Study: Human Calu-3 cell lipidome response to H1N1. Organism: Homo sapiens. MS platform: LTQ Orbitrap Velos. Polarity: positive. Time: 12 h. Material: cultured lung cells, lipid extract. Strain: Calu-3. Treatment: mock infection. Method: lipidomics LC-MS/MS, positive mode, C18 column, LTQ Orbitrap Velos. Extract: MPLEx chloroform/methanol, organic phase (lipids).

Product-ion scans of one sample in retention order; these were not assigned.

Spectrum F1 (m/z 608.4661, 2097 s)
- +++ >30%: 184.080 / 438.785 / 547.385 / 552.215
- ++ 10-30%: 280.034 / 490.353 / 523.108 / 551.035 / 565.366 / 566.292 / 570.964 / 589.748 / 590.548 / 591.434

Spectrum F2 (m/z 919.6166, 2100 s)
- +++ >30%: 659.549 / 832.637 / 900.994 / 901.693
- ++ 10-30%: 757.575 / 819.629 / 831.470 / 834.795 / 855.124 / 857.046 / 860.749 / 861.755 / 874.129 / 902.611

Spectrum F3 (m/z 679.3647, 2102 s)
- +++ >30%: 184.044 / 661.361 / 662.472
- ++ 10-30%: 619.279 / 627.722 / 647.984 / 657.877 / 670.946
- + <10%: 373.364 / 423.426 / 591.687 / 617.403 / 618.349 / 643.359

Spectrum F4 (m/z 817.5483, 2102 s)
- +++ >30%: 433.314 / 459.286 / 479.250 / 505.280 / 507.234 / 632.597 / 758.639 / 799.543
- ++ 10-30%: 183.972 / 349.192 / 457.326 / 463.369 / 464.252 / 757.525

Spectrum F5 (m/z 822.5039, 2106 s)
- +++ >30%: 386.153 / 604.365
- + <10%: 370.254 / 605.248 / 763.614 / 766.526

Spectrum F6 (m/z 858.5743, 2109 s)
- +++ >30%: 184.062 / 673.484 / 771.450 / 840.763 / 841.615
- ++ 10-30%: 479.488 / 502.383 / 594.238 / 639.494 / 760.762 / 762.163 / 799.753 / 820.808 / 829.967

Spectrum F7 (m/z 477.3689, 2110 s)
- +++ >30%: 211.091 / 249.285 / 389.025 / 393.058 / 441.242 / 458.825 / 459.668 / 460.502
- ++ 10-30%: 367.010 / 399.380 / 419.362 / 422.185 / 446.022 / 449.069

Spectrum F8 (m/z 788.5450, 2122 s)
- +++ >30%: 184.084 / 485.344 / 513.278 / 603.641 / 647.394
- ++ 10-30%: 299.237 / 327.299 / 690.662 / 729.726 / 732.402 / 770.631 / 771.510
- + <10%: 311.337 / 632.696

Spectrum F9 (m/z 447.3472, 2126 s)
- +++ >30%: 141.123 / 289.283 / 429.387
- ++ 10-30%: 307.203 / 387.354 / 391.281 / 401.292 / 403.144 / 412.226 / 430.395 / 439.394
- + <10%: 231.208 / 275.192 / 411.338

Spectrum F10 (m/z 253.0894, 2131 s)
- +++ >30%: 192.942 / 195.001 / 211.027 / 235.133
- ++ 10-30%: 59.082 / 175.008 / 217.227
- + <10%: 113.141 / 150.953 / 169.028 / 177.112 / 196.132 / 207.210 / 209.199

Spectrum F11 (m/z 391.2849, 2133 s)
- +++ >30%: 113.133 / 148.989 / 279.105
- ++ 10-30%: 167.036 / 261.033
- + <10%: 250.999 / 373.311

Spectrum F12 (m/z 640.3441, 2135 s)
- +++ >30%: 584.472 / 622.568
- ++ 10-30%: 273.124 / 311.264 / 345.420 / 409.144 / 438.366 / 467.704 / 552.373 / 565.298 / 583.363 / 605.506
- + <10%: 283.302 / 397.290

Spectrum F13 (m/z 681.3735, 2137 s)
- +++ >30%: 183.932 / 345.173 / 399.371 / 521.986 / 553.479 / 560.715 / 561.458 / 636.223 / 637.704 / 645.261 / 661.023 / 663.447 / 664.423 / 666.255

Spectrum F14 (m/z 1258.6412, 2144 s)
- +++ >30%: 577.308 / 1020.914 / 1107.650 / 1119.746 / 1139.421 / 1160.576 / 1228.995 / 1236.866 / 1245.177
- ++ 10-30%: 724.750 / 1088.469 / 1197.577 / 1199.165 / 1216.934

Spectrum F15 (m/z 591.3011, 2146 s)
- +++ >30%: 535.253 / 573.485
- ++ 10-30%: 572.681
- + <10%: 359.242 / 415.257 / 423.253 / 453.361 / 479.479 / 503.309 / 506.021 / 509.397 / 533.315 / 536.316 / 574.414

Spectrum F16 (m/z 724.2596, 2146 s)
- +++ >30%: 184.073 / 683.231
- + <10%: 103.062 / 146.982 / 327.175 / 361.270

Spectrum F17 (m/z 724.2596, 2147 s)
- +++ >30%: 625.693 / 705.588 / 706.504
- ++ 10-30%: 184.037 / 496.479 / 497.474 / 505.069 / 599.840 / 603.584 / 664.577 / 665.656 / 697.136 / 715.024
- + <10%: 695.431

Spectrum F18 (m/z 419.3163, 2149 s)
- +++ >30%: 127.025 / 275.051
- ++ 10-30%: 261.038 / 289.103 / 293.081
- + <10%: 141.097 / 148.950 / 307.147

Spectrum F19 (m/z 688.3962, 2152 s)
- +++ >30%: 629.423 / 670.449
- ++ 10-30%: 309.307 / 356.395 / 357.184 / 412.230 / 431.179 / 601.333 / 603.356 / 628.425 / 632.333 / 669.552 / 671.703
- + <10%: 563.595

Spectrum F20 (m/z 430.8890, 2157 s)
- +++ >30%: 318.915 / 320.901
- ++ 10-30%: 208.925 / 311.290
- + <10%: 211.004 / 343.148 / 412.313 / 413.310

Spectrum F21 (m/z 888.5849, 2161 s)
- +++ >30%: 801.654 / 814.022 / 828.593 / 832.490 / 870.727
- ++ 10-30%: 439.466 / 689.553 / 743.637 / 763.608 / 768.868 / 790.448 / 804.452 / 830.400 / 884.778

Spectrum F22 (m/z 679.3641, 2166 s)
- +++ >30%: 661.484 / 662.460
- ++ 10-30%: 184.077 / 621.135
- + <10%: 186.021 / 211.051 / 223.113 / 409.353 / 483.752 / 561.378 / 594.386 / 603.468 / 619.297 / 660.399

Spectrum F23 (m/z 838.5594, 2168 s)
- +++ >30%: 620.452 / 653.611 / 698.020 / 779.706
- ++ 10-30%: 327.032 / 344.182 / 436.264 / 740.615 / 751.682 / 770.708 / 778.462 / 814.468 / 816.462 / 820.552

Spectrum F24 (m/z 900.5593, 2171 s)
- +++ >30%: 184.061 / 715.628 / 772.232 / 799.291 / 815.606 / 840.448 / 841.611 / 868.587 / 882.236 / 882.844 / 883.737
- ++ 10-30%: 287.004 / 844.468 / 858.141

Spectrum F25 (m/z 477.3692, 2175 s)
- +++ >30%: 417.097 / 433.243 / 459.329 / 460.387
- ++ 10-30%: 356.997 / 394.972 / 403.150 / 419.426 / 434.265 / 435.309 / 441.163 / 443.701 / 446.429 / 468.825

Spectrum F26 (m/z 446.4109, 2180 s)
- +++ >30%: 386.245 / 428.341 / 429.352
- ++ 10-30%: 284.345 / 333.257 / 348.029 / 384.259 / 387.185 / 388.076 / 414.403 / 430.161
- + <10%: 274.112 / 402.372 / 410.092

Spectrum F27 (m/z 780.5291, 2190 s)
- +++ >30%: 721.562
- ++ 10-30%: 184.092 / 562.384 / 597.627 / 617.682 / 657.627 / 682.744 / 720.570 / 724.600 / 752.498 / 762.738 / 763.543
- + <10%: 639.857 / 714.265

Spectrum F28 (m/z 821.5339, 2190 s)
- +++ >30%: 184.073 / 339.289
- ++ 10-30%: 293.228 / 311.236 / 385.274 / 723.533
- + <10%: 155.119 / 185.076 / 223.221 / 358.178 / 379.835 / 638.486 / 734.497 / 808.936

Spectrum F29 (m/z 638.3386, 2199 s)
- +++ >30%: 526.183 / 582.245
- ++ 10-30%: 581.241
- + <10%: 176.066 / 209.014 / 263.708 / 311.293 / 337.024 / 393.087 / 394.088 / 449.958 / 525.182 / 554.768 / 557.706

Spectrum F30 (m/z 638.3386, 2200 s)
- +++ >30%: 582.253
- ++ 10-30%: 581.384
- + <10%: 450.279 / 526.335 / 552.243 / 564.252 / 582.854 / 594.064 / 607.760 / 620.441 / 621.643

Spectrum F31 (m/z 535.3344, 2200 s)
- +++ >30%: 423.208
- ++ 10-30%: 367.146 / 479.270

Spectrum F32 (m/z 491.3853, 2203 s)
- +++ >30%: 431.214 / 473.364
- ++ 10-30%: 433.349 / 455.094 / 474.347
- + <10%: 343.306 / 392.352 / 405.699 / 422.008 / 445.542 / 446.351 / 447.087 / 449.182 / 467.895

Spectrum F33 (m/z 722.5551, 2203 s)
- +++ >30%: 722.554
- ++ 10-30%: 184.073
- + <10%: 133.086 / 185.077 / 186.078 / 504.175

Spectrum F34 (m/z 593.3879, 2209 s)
- +++ >30%: 371.149 / 381.345 / 533.258 / 535.395 / 574.691 / 575.543 / 576.366 / 585.083
- ++ 10-30%: 163.030 / 295.350 / 489.212 / 517.615 / 577.365 / 584.479

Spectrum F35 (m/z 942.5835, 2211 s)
- +++ >30%: 616.344 / 822.688 / 855.457 / 882.410 / 884.567 / 924.528
- ++ 10-30%: 390.060 / 606.496 / 663.311 / 857.729 / 858.708 / 868.645 / 905.641 / 925.725

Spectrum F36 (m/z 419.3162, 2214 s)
- +++ >30%: 275.104
- ++ 10-30%: 127.019 / 148.947 / 261.067 / 289.081 / 293.153
- + <10%: 71.082 / 85.091 / 113.072 / 141.106 / 274.139

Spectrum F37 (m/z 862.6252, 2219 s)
- +++ >30%: 520.779 / 775.526 / 844.627
- ++ 10-30%: 504.344 / 580.324 / 679.613 / 750.489 / 755.430 / 777.514 / 803.625 / 830.671 / 845.633 / 846.510 / 853.773

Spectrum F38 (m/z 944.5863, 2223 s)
- +++ >30%: 588.228 / 824.624
- ++ 10-30%: 759.833 / 781.108 / 782.693 / 825.660 / 884.374 / 911.826 / 926.482 / 927.848
- + <10%: 662.365 / 698.303 / 804.368 / 857.769

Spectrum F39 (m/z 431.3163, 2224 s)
- +++ >30%: 98.984 / 208.953
- ++ 10-30%: 210.950
- + <10%: 318.922 / 320.919

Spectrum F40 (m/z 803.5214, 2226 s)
- +++ >30%: 184.043 / 339.263 / 723.643 / 785.659
- ++ 10-30%: 293.224 / 662.067 / 706.085 / 729.641 / 744.677
- + <10%: 385.282 / 423.428 / 425.328 / 676.027 / 793.890

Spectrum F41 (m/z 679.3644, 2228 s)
- +++ >30%: 184.073
- ++ 10-30%: 185.077 / 186.078
- + <10%: 96.944 / 133.086 / 146.997 / 267.737 / 290.892 / 399.970 / 440.716 / 515.868 / 524.473 / 604.389

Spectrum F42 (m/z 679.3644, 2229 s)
- +++ >30%: 184.011 / 185.036 / 423.258 / 619.168 / 660.815 / 661.619 / 662.461
- ++ 10-30%: 186.004 / 398.940 / 468.539 / 475.362 / 587.634 / 650.056 / 670.445

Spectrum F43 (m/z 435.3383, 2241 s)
- +++ >30%: 98.984
- ++ 10-30%: 210.950
- + <10%: 208.953 / 212.946

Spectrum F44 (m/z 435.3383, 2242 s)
- +++ >30%: 320.953 / 322.910 / 324.881
- ++ 10-30%: 210.971 / 417.322
- + <10%: 127.130 / 212.972 / 276.240 / 277.213 / 290.232 / 291.245 / 294.305 / 295.249 / 323.920

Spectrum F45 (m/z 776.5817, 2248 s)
- +++ >30%: 184.001 / 758.600
- + <10%: 185.018 / 591.617 / 759.632

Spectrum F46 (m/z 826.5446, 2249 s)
- +++ >30%: 183.999 / 641.751 / 741.680 / 767.805 / 808.772
- ++ 10-30%: 227.197 / 606.473 / 643.629 / 686.580 / 725.813 / 739.687 / 767.038 / 794.627 / 809.697

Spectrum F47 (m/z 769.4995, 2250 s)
- +++ >30%: 120.966 / 184.073 / 311.258 / 339.289 / 431.217 / 459.249
- ++ 10-30%: 185.077 / 313.274 / 337.274 / 457.232
- + <10%: 195.003 / 333.240 / 361.272 / 433.233

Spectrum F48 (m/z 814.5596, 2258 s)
- +++ >30%: 184.116 / 755.653 / 796.554
- ++ 10-30%: 454.287 / 458.200 / 485.255 / 629.688 / 716.592 / 727.566 / 740.445 / 754.301 / 771.951 / 797.703
- + <10%: 738.580

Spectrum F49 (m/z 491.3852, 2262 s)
- +++ >30%: 448.680 / 473.346 / 482.934
- ++ 10-30%: 347.342 / 371.240 / 406.430 / 430.370 / 431.225 / 433.360 / 446.542 / 447.658 / 460.782 / 472.716 / 474.280

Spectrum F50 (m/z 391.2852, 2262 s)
- +++ >30%: 148.961 / 279.129
- ++ 10-30%: 113.101 / 167.115 / 261.061
- + <10%: 251.069 / 347.311 / 373.396

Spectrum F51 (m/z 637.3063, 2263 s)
- +++ >30%: 525.180 / 581.242
- ++ 10-30%: 393.086 / 637.305
- + <10%: 184.072 / 337.024 / 469.113

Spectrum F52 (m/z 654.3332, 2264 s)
- +++ >30%: 594.141 / 598.401 / 636.433 / 637.489
- ++ 10-30%: 474.510 / 483.455 / 522.114 / 549.910 / 569.911 / 581.517 / 590.147 / 599.337 / 608.632 / 635.630

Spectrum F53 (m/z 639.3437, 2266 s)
- +++ >30%: 311.326 / 515.494 / 516.288 / 579.274 / 582.313 / 583.380 / 594.885 / 621.078
- ++ 10-30%: 277.241 / 339.420 / 451.219 / 478.020 / 554.116 / 614.196

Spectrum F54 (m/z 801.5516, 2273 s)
- +++ >30%: 184.069 / 581.465 / 703.634 / 741.575 / 783.621
- ++ 10-30%: 185.046 / 364.955 / 742.576 / 743.664 / 749.501 / 758.082 / 765.703 / 772.239 / 784.626

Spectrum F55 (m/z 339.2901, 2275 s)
- +++ >30%: 265.250 / 339.294
- ++ 10-30%: 247.203 / 304.331 / 321.320 / 322.383
- + <10%: 97.113 / 109.148 / 135.106 / 163.098 / 177.111 / 235.117 / 261.165 / 303.313

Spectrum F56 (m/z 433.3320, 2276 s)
- +++ >30%: 127.071 / 141.085 / 275.056 / 289.094 / 293.149 / 307.143
- ++ 10-30%: 85.110 / 320.874
- + <10%: 149.032 / 273.083 / 287.793 / 322.963

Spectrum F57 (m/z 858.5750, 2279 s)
- +++ >30%: 184.096 / 771.588
- ++ 10-30%: 283.002 / 502.268 / 503.186 / 504.227 / 673.549 / 675.710 / 747.517 / 784.451 / 798.547 / 799.742 / 840.491 / 841.547

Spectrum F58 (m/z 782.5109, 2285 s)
- +++ >30%: 219.174 / 260.164 / 346.176
- ++ 10-30%: 184.073 / 303.170
- + <10%: 146.982 / 164.008 / 599.500 / 641.512 / 723.491

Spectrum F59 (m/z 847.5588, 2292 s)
- +++ >30%: 219.174
- ++ 10-30%: 97.065 / 184.073 / 205.159 / 298.988 / 552.344
- + <10%: 138.018 / 185.076 / 311.255 / 313.272 / 549.479 / 635.027 / 667.390 / 749.539

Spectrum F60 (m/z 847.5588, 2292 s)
- +++ >30%: 552.375 / 770.589
- ++ 10-30%: 298.989 / 703.636 / 788.670 / 829.546
- + <10%: 219.188 / 517.250 / 519.226 / 535.355 / 574.480 / 605.577 / 664.760 / 749.557

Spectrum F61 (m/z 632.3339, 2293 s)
- +++ >30%: 163.082 / 576.251
- ++ 10-30%: 461.503 / 520.236 / 561.275 / 562.242
- + <10%: 341.332 / 349.300 / 353.931 / 518.615 / 571.166 / 604.380 / 613.522 / 614.448

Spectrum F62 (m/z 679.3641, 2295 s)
- +++ >30%: 184.073
- ++ 10-30%: 185.076 / 186.078
- + <10%: 156.072 / 292.788 / 300.964 / 320.361 / 340.042 / 381.044 / 435.469 / 562.770 / 642.525 / 649.625 / 652.913

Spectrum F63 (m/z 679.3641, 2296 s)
- +++ >30%: 438.359 / 597.512 / 623.481 / 661.460 / 663.273
- ++ 10-30%: 186.003 / 341.233 / 359.398 / 462.345 / 477.427 / 569.068 / 619.451 / 657.202
- + <10%: 369.284

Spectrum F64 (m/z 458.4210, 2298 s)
- +++ >30%: 325.295 / 458.424
- ++ 10-30%: 174.085
- + <10%: 156.073 / 440.427 / 441.289

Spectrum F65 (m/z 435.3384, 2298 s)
- +++ >30%: 98.984
- ++ 10-30%: 210.950
- + <10%: 149.023 / 150.026 / 183.041 / 208.953 / 212.947 / 229.002

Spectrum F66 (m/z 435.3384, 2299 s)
- +++ >30%: 320.859 / 322.905 / 324.898
- ++ 10-30%: 128.128 / 141.040 / 276.169 / 277.169 / 290.093 / 291.159 / 417.446
- + <10%: 126.990 / 142.123 / 210.920 / 275.093

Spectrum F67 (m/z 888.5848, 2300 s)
- +++ >30%: 801.690 / 888.572
- ++ 10-30%: 456.364 / 628.595
- + <10%: 455.288 / 614.582 / 644.526 / 703.839 / 710.023 / 803.226 / 832.498 / 844.781 / 856.707 / 870.655

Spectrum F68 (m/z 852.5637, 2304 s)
- +++ >30%: 184.073 / 384.152 / 416.178 / 634.346 / 792.493 / 796.451
- ++ 10-30%: 219.174 / 546.259 / 574.324 / 602.321 / 738.377 / 752.424 / 764.426 / 795.442

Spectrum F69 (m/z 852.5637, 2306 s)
- +++ >30%: 634.397 / 764.494 / 792.663 / 796.569
- ++ 10-30%: 286.950 / 602.438 / 793.667 / 795.513
- + <10%: 416.225 / 574.470 / 588.457 / 738.533 / 740.489 / 765.688

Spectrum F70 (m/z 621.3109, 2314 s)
- +++ >30%: 433.166 / 509.208 / 565.276
- ++ 10-30%: 271.144 / 335.245
- + <10%: 239.111 / 241.229 / 243.191 / 279.183 / 295.202 / 321.141 / 339.316 / 377.118 / 453.194

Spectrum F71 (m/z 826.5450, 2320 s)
- +++ >30%: 184.015 / 606.442 / 641.641 / 767.577 / 808.606
- ++ 10-30%: 490.433 / 508.659 / 619.858 / 646.485 / 741.421 / 745.283
- + <10%: 466.446 / 749.411 / 794.731

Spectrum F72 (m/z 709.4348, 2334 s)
- +++ >30%: 184.073
- ++ 10-30%: 185.075 / 526.461 / 650.449
- + <10%: 98.134 / 146.982 / 165.169 / 222.258 / 238.967 / 262.253 / 358.282 / 442.408 / 471.039 / 500.900

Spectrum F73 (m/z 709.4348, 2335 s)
- +++ >30%: 563.597 / 585.719 / 650.539
- ++ 10-30%: 225.190 / 284.285 / 432.076 / 453.184 / 454.439 / 542.397 / 589.509 / 611.563 / 649.040 / 690.611 / 691.906

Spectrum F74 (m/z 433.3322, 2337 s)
- +++ >30%: 127.048 / 141.094 / 275.085 / 289.103
- ++ 10-30%: 85.117 / 293.227 / 307.183 / 320.984 / 322.958
- + <10%: 149.009 / 287.818 / 318.945

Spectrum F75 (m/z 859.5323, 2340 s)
- +++ >30%: 184.073 / 283.019
- ++ 10-30%: 284.022 / 285.023
- + <10%: 95.086 / 121.102 / 123.116 / 125.000 / 185.077 / 203.052 / 265.009 / 313.277 / 521.152 / 577.510

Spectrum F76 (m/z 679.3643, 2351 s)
- +++ >30%: 184.073
- ++ 10-30%: 133.086 / 185.077 / 186.077
- + <10%: 93.994 / 104.025 / 105.083 / 182.889 / 216.975 / 291.240 / 302.146 / 304.069 / 501.915 / 599.474

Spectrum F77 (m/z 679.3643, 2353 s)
- +++ >30%: 185.066 / 310.368 / 367.182 / 391.023 / 505.351 / 620.765 / 623.487 / 635.185 / 660.888 / 666.202 / 671.105
- ++ 10-30%: 369.351 / 547.357 / 585.261

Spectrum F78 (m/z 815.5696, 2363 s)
- +++ >30%: 423.328
- ++ 10-30%: 390.080 / 415.179 / 459.524 / 503.319 / 504.335 / 536.232 / 561.183 / 596.933 / 597.558 / 730.485 / 797.313 / 806.060
- + <10%: 655.393

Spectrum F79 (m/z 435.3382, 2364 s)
- +++ >30%: 321.007 / 322.896 / 324.886
- ++ 10-30%: 141.132 / 210.977 / 276.120 / 277.204 / 290.322 / 291.256 / 417.397
- + <10%: 127.150 / 275.135 / 289.147 / 323.949

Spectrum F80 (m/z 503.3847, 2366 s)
- +++ >30%: 377.234 / 415.255 / 485.458 / 486.399
- ++ 10-30%: 237.248 / 255.173 / 281.048 / 299.215 / 343.131 / 390.291 / 403.303 / 442.846 / 445.374 / 446.454

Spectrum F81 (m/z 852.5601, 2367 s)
- +++ >30%: 634.399 / 793.741
- ++ 10-30%: 183.901 / 417.127 / 512.301 / 645.738 / 695.291 / 714.438 / 834.932
- + <10%: 466.395 / 659.426 / 660.547 / 680.519 / 727.240

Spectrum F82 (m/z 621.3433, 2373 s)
- +++ >30%: 621.351
- ++ 10-30%: 225.068 / 239.083 / 415.180
- + <10%: 215.143 / 229.099 / 271.206 / 279.115 / 281.130 / 335.177 / 337.193 / 433.154 / 453.124 / 509.185

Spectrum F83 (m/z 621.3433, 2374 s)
- +++ >30%: 621.349
- ++ 10-30%: 415.150 / 565.268
- + <10%: 225.049 / 229.159 / 239.112 / 271.272 / 335.237 / 337.170 / 351.232 / 433.122 / 453.194 / 479.059 / 509.265

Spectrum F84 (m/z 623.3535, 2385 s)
- +++ >30%: 623.354
- ++ 10-30%: 225.068 / 416.183 / 417.186
- + <10%: 207.063 / 226.071 / 227.072 / 229.099 / 230.102 / 239.083 / 240.087 / 338.196 / 339.200 / 415.180

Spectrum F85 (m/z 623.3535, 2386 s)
- +++ >30%: 415.253 / 416.241 / 417.201 / 481.188 / 567.341
- ++ 10-30%: 207.116 / 224.997 / 229.061 / 239.078 / 240.111 / 337.209 / 338.302 / 339.280
- + <10%: 241.058

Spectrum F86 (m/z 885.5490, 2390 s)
- +++ >30%: 184.073 / 625.518
- ++ 10-30%: 369.280
- + <10%: 135.102 / 185.076 / 269.227 / 287.239 / 296.967 / 313.255 / 339.291 / 343.261 / 490.324 / 522.935 / 559.744

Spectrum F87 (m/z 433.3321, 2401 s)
- +++ >30%: 127.166 / 141.095 / 275.136 / 289.106
- ++ 10-30%: 148.974 / 293.241 / 307.231 / 320.937 / 323.013
- + <10%: 210.998 / 319.006 / 324.074 / 377.208 / 416.318

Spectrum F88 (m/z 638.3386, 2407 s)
- +++ >30%: 184.073 / 526.183 / 582.244
- ++ 10-30%: 185.077 / 186.078 / 393.087 / 525.179 / 581.239
- + <10%: 283.263 / 311.294 / 337.020 / 353.187 / 354.189 / 394.091

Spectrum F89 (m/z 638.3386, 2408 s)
- +++ >30%: 582.283
- ++ 10-30%: 581.197
- + <10%: 328.191 / 525.306 / 526.224 / 582.897

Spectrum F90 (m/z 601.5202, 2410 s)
- +++ >30%: 263.258 / 265.320 / 319.286 / 321.353 / 527.593
- ++ 10-30%: 137.120 / 145.104 / 149.096 / 151.098 / 235.206 / 314.350 / 315.336 / 339.294 / 583.602

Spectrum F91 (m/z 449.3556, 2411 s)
- +++ >30%: 308.180 / 309.232 / 393.084 / 449.349
- ++ 10-30%: 141.124 / 142.059 / 289.268 / 290.124 / 291.097 / 307.158 / 431.313
- + <10%: 99.090 / 143.155 / 337.142
